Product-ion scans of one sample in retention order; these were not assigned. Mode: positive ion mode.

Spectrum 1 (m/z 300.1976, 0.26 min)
Product m/z,relative abundance
99.0409,27.1
102.0906,29.5
123.1136,23.1
143.0922,38.3
145.0479,33.9
159.0627,35.6
184.1316,14.0
202.1058,39.8
216.1208,100.0
217.1217,13.8
227.1373,21.4
228.1188,12.7
245.1480,10.4
284.1870,10.5

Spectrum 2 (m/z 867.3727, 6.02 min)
Product m/z,relative abundance
313.0677,2.2
438.1933,2.4
453.1668,100.0
453.2642,3.2
454.1688,37.6
455.1702,16.4
603.5270,3.6
605.5375,2.7

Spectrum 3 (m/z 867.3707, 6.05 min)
Product m/z,relative abundance
437.1932,3.6
453.1661,100.0
454.1707,25.8
455.1704,11.8

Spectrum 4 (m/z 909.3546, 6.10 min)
Product m/z,relative abundance
393.8781,5.1
437.1924,100.0
438.1962,35.7
471.1588,5.2
491.1281,10.0
493.1349,5.4
495.1523,31.1
496.1536,7.2
497.1521,9.6
499.1645,53.1
499.2389,6.4
500.1652,7.7
838.7028,4.7
907.2012,5.8

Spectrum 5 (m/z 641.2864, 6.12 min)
Product m/z,relative abundance
119.0304,10.8
119.0856,31.3
166.0403,24.1
233.0742,40.9
236.0751,11.1
300.1106,100.0
300.3300,10.8
301.1115,15.8
367.1483,68.8
367.6505,46.6
368.1521,17.0
434.1822,54.7
434.6870,37.6
435.1921,15.1

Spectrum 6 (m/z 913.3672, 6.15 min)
Product m/z,relative abundance
297.0459,5.8
437.1936,100.0
438.1960,26.7
438.2412,9.0
439.2002,8.4
453.1617,6.5
471.1854,6.5
495.1526,23.0
496.1511,6.8
497.1405,7.1
498.1591,6.2
499.1638,70.0
500.1647,25.3
503.1505,6.4

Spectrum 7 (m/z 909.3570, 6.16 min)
Product m/z,relative abundance
312.9232,5.7
437.0393,5.4
437.1924,100.0
437.2589,8.4
438.1964,25.4
439.1880,5.4
489.1302,6.7
491.1323,10.5
492.1406,10.1
492.2213,5.7
495.1510,21.0
496.1497,12.3
498.1635,5.5
499.1625,18.7

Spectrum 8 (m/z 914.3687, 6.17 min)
Product m/z,relative abundance
119.0781,15.8
184.0798,14.5
236.9432,11.4
269.0190,11.9
437.1917,100.0
438.1955,40.8
439.1970,19.0
495.2027,13.4
497.1555,11.7
499.1658,49.0
499.2586,13.4
500.1639,18.4
501.1646,12.5
564.2373,11.9

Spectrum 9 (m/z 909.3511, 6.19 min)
Product m/z,relative abundance
119.0823,8.2
341.3047,8.8
437.1913,100.0
438.1931,60.2
439.2064,13.1
489.1288,9.4
489.1870,8.1
491.1314,11.8
495.1465,24.1
496.1502,7.6
497.1434,9.6
499.1640,18.3
687.0714,7.5
905.6980,8.5

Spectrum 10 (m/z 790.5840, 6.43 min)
Product m/z,relative abundance
117.0902,40.1
175.1317,20.3
184.0710,100.0
184.1069,13.7
233.1717,11.3
234.1793,11.6
263.2276,12.3
264.2736,11.1
298.0128,11.1
340.2814,11.4
354.2970,11.6
605.5403,37.7
606.2665,11.1
606.5560,17.2

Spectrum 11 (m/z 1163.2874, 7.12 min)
Product m/z,relative abundance
194.1195,8.0
242.2811,100.0
243.2848,12.4
244.2850,7.4
247.0706,7.4
339.2737,8.6
518.0204,8.1
577.3502,7.8
609.1528,11.2
750.5588,7.5
782.4611,8.3
840.6614,8.3
922.0104,21.6
1053.1085,8.4

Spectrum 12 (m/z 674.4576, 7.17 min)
Product m/z,relative abundance
113.1262,9.9
119.0852,27.0
120.0847,9.7
182.1165,8.8
220.9681,9.1
242.2831,100.0
243.2866,17.1
361.8633,8.5
370.2647,10.0
473.0773,8.5
492.0633,9.3
514.9849,8.5
530.5879,9.7
596.1290,8.5

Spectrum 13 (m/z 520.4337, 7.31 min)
Product m/z,relative abundance
102.0910,10.2
184.0662,9.9
191.0242,8.6
217.0638,8.6
223.0914,10.4
234.1485,12.4
236.1757,7.7
242.2823,100.0
243.2843,29.2
283.0442,8.4
301.1385,14.7
315.1846,7.9
368.1327,8.2
460.9921,10.0

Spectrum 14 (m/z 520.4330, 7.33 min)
Product m/z,relative abundance
84.0906,6.8
120.9925,6.4
165.0965,6.2
185.9700,4.5
242.2822,100.0
243.0128,4.9
243.1154,7.5
243.2845,15.0
244.9504,6.7
246.0156,5.2
253.0398,5.3
301.1329,12.8
333.9017,5.3
340.9931,6.1

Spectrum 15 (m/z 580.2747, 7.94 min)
Product m/z,relative abundance
119.0863,18.7
133.0793,16.1
172.0364,15.1
200.1426,16.4
212.7687,17.7
305.1727,17.7
326.3138,19.0
402.9927,21.6
438.2335,18.4
533.8071,16.7
561.2618,41.6
562.2642,16.4
563.2561,15.4
580.2728,100.0

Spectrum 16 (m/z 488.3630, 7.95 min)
Product m/z,relative abundance
123.1252,10.1
161.0175,10.1
169.1389,13.1
207.0147,12.8
225.0737,17.1
225.9423,16.8
315.1852,10.4
401.4378,13.1
479.9637,10.4
488.3630,100.0

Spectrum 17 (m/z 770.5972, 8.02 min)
Product m/z,relative abundance
95.0852,7.4
145.9980,9.8
184.0714,100.0
204.9634,8.5
253.7140,8.5
283.9116,8.6
323.4010,7.6
395.3159,7.5
514.9352,7.5
551.5097,7.5
577.5034,10.3
630.5425,10.8
768.5471,8.9
770.6019,10.3

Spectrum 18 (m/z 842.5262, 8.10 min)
Product m/z,relative abundance
98.0546,14.8
111.1098,15.8
183.9616,16.5
184.0721,100.0
185.0681,19.1
233.1673,16.0
326.0090,15.3
464.1400,14.8
579.5260,16.3
661.6232,25.4
723.4802,18.2
729.0736,15.8
782.5712,27.8
783.5661,28.2

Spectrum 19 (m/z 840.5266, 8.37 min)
Product m/z,relative abundance
86.0931,20.7
144.0709,13.2
146.1038,11.8
184.0721,100.0
348.1445,11.8
579.5305,17.6
654.6097,15.2
724.4857,13.6
756.5482,13.8
778.6036,16.0
780.5935,12.0
781.5986,12.0
782.5654,36.1
783.5691,11.7

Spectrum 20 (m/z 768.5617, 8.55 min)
Product m/z,relative abundance
84.0871,7.0
120.9643,10.2
124.0844,7.2
164.0043,8.8
184.0721,100.0
264.2674,7.5
422.2729,7.5
577.5157,20.8
599.4843,9.8
625.5193,7.5
628.5305,8.5
629.5479,8.6
694.5654,8.3
709.4811,8.7

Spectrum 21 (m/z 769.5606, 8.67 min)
Product m/z,relative abundance
96.0727,10.7
184.0728,100.0
185.0782,10.3
195.0049,11.0
577.5150,17.6
627.5300,12.8
629.5436,18.1
631.5618,14.1
707.5139,12.8
734.5784,14.5
756.5436,12.1
760.5917,21.4
766.5381,12.1
767.5275,11.9

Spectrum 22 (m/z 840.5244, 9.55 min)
Product m/z,relative abundance
133.0840,14.2
161.8892,12.5
177.1400,12.3
184.0728,100.0
208.0029,15.0
655.5785,12.3
657.7190,12.3
724.5001,17.5
779.6196,17.3
781.2788,15.2
781.6089,16.9
782.5565,45.7
783.5607,16.1
836.6065,15.5

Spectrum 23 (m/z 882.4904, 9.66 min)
Product m/z,relative abundance
184.0703,20.9
189.1202,15.2
283.0162,13.2
284.0041,23.6
305.9795,100.0
306.0177,20.7
306.9774,14.8
307.9924,15.7
313.2654,14.6
562.3331,12.9
588.2692,13.4
605.5463,12.9
824.6657,13.0
882.4951,34.2

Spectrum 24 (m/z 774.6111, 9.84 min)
Product m/z,relative abundance
124.9984,6.7
131.0292,6.6
145.0844,4.9
146.9822,7.4
164.0060,10.2
184.0720,100.0
185.0735,10.7
591.5320,5.5
631.5648,7.6
632.5688,5.6
632.6210,5.9
770.5688,4.8
772.6129,8.2
774.6056,5.4

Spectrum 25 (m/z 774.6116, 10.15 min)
Product m/z,relative abundance
110.1022,6.4
121.0366,7.5
163.1386,6.4
184.0720,100.0
185.0778,12.0
196.1416,8.7
216.0671,6.8
340.3043,8.9
461.2116,6.7
537.5349,6.8
605.5456,9.5
631.5684,7.6
772.6023,7.1
774.6144,15.7

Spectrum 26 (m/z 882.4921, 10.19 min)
Product m/z,relative abundance
97.0982,14.0
184.0685,26.3
205.1030,13.1
207.9932,13.8
284.0032,13.6
305.9810,100.0
325.1050,13.6
420.1068,13.1
551.5053,13.1
603.5350,20.3
810.5999,17.8
810.7018,14.0
880.6911,18.9
882.4856,35.0

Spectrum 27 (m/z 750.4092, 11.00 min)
Product m/z,relative abundance
135.0059,9.1
165.1379,8.7
165.1584,9.2
177.1296,8.8
184.0728,24.4
587.6139,8.7
605.5500,14.7
606.5580,12.7
709.3810,100.0
710.3843,34.6
711.3761,58.3
712.3837,20.0
747.5054,8.7
748.4847,16.7

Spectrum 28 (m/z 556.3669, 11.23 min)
Product m/z,relative abundance
85.0485,90.0
117.0521,82.9
133.0860,92.9
145.0805,100.0
176.0618,80.0
215.1266,77.1
236.9005,78.6
244.9970,85.7
327.2055,77.1
363.7333,84.3
413.2809,81.4
483.2919,77.1
539.4937,77.1
554.4320,87.2

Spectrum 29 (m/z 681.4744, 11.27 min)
Product m/z,relative abundance
149.0435,18.7
167.0540,29.4
221.0853,38.9
225.0409,56.9
239.0952,43.9
285.0116,16.6
299.0611,23.8
341.0197,33.2
355.0688,100.0
359.0288,97.2
360.0285,25.6
429.0891,92.5
430.0903,29.3
551.3249,23.5

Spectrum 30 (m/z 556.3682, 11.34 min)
Product m/z,relative abundance
81.0668,76.1
89.0547,77.4
115.0713,73.2
133.0840,80.3
206.8891,80.3
213.1141,77.4
230.9874,76.1
243.0226,100.0
272.2802,84.5
283.2658,94.4
300.8098,73.2
355.9849,73.2
517.3835,80.3
554.1276,73.2

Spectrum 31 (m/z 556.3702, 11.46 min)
Product m/z,relative abundance
87.0442,72.6
95.0857,87.4
110.0796,62.1
133.0822,100.0
161.0763,67.4
177.1105,82.1
203.1413,75.8
205.1057,68.4
226.9496,69.5
282.2766,63.1
362.9322,64.2
371.2278,67.4
433.0120,70.5
554.6071,68.4

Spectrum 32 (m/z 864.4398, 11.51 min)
Product m/z,relative abundance
95.0814,24.7
111.0407,21.8
117.0890,21.1
119.0842,57.4
251.0520,21.1
255.1154,22.1
263.2377,21.8
428.2512,26.0
429.2470,31.5
430.2560,29.5
543.1439,21.1
796.8855,23.7
861.5843,26.6
864.4394,100.0

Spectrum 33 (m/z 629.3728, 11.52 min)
Product m/z,relative abundance
87.0423,10.5
156.1965,9.5
176.0652,9.2
184.8800,9.8
208.8816,8.6
265.0735,9.4
299.0651,8.6
312.2886,8.3
355.0638,9.5
437.2079,9.8
440.1939,9.4
552.3386,9.2
553.3442,14.9
629.3699,100.0

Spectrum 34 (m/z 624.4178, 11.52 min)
Product m/z,relative abundance
87.0413,12.0
115.0716,11.3
175.0354,11.0
180.0760,10.3
289.0369,12.2
383.1317,12.0
439.2025,29.9
440.2083,16.1
495.2651,100.0
495.4353,12.7
496.2711,30.6
551.3311,62.7
552.3322,21.8
607.3911,44.3

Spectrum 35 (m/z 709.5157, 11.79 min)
Product m/z,relative abundance
54.9062,7.7
122.0999,7.9
123.0897,11.8
124.0847,100.0
125.0820,7.5
127.0917,7.5
147.0110,8.3
184.0692,11.4
234.0303,8.9
367.2108,7.3
379.1880,7.3
409.8895,7.0
451.3974,7.1
706.6137,9.0

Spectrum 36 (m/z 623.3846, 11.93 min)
Product m/z,relative abundance
182.1220,14.5
264.2675,14.5
282.2787,15.1
300.0551,14.5
364.1676,18.6
399.1274,24.3
417.2474,17.9
419.2679,14.9
455.1978,92.2
476.2999,14.7
511.2602,100.0
512.2539,40.8
567.3180,42.2
569.3212,23.2

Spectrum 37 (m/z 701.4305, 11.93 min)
Product m/z,relative abundance
181.8136,5.6
216.9209,9.7
226.9463,6.0
294.9259,8.9
313.6803,5.9
364.1436,5.9
395.9171,6.6
439.2017,7.3
456.1915,5.9
457.2026,8.8
645.3666,100.0
645.4417,8.6
646.3725,27.9
647.3750,19.1

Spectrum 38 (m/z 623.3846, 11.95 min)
Product m/z,relative abundance
93.0667,15.6
162.9965,16.2
241.0065,16.0
243.1747,20.1
363.1658,38.2
399.1358,28.0
455.1971,100.0
456.2005,27.5
507.2917,14.9
511.2589,83.5
512.2635,21.9
567.3221,63.0
568.3190,26.0
569.3284,19.6

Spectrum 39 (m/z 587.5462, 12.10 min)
Product m/z,relative abundance
80.9470,9.7
90.9710,9.3
125.0274,9.4
130.1582,9.1
158.9610,8.2
195.9745,10.6
198.8654,8.2
216.9193,13.8
277.0739,9.0
282.3167,9.0
424.2120,8.4
428.2529,18.4
585.3173,8.7
587.5461,100.0

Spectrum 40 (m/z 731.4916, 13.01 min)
Product m/z,relative abundance
184.0735,11.6
205.1132,4.1
233.1830,4.0
289.2897,4.7
352.8975,4.4
447.2982,4.4
607.3719,4.9
608.3870,4.0
663.4484,6.2
685.4391,6.7
686.4389,100.0
686.5510,5.7
687.4440,87.5
688.4462,15.0

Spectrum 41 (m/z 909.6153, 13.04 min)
Product m/z,relative abundance
124.0843,29.4
125.0909,13.7
203.1268,9.7
231.0694,13.0
242.2802,15.8
243.2889,17.7
244.1213,10.6
247.1654,100.0
248.1672,15.3
249.1578,16.5
250.9958,10.7
556.4568,9.9
685.4391,13.7
906.6539,11.6

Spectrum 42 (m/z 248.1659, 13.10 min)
Product m/z,relative abundance
80.9416,15.1
104.0468,16.5
107.0568,14.0
123.0657,12.4
124.0857,100.0
147.0858,13.5
148.0843,25.3
150.0589,14.9
161.1058,14.7
163.0902,16.2
164.1123,14.4
188.1099,12.0
189.0817,11.5
208.0859,17.4

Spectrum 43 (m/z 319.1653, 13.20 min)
Product m/z,relative abundance
107.0614,14.6
112.0441,14.1
149.9637,16.4
158.0722,15.9
211.0959,14.8
213.1108,14.1
215.0858,18.4
235.1781,13.6
236.1070,39.3
261.1063,21.8
277.1380,14.3
278.1413,63.6
302.1396,19.5
319.1647,100.0

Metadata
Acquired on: maXis
Sample: run type: blank
Dataset: 3D WinCF Tubes
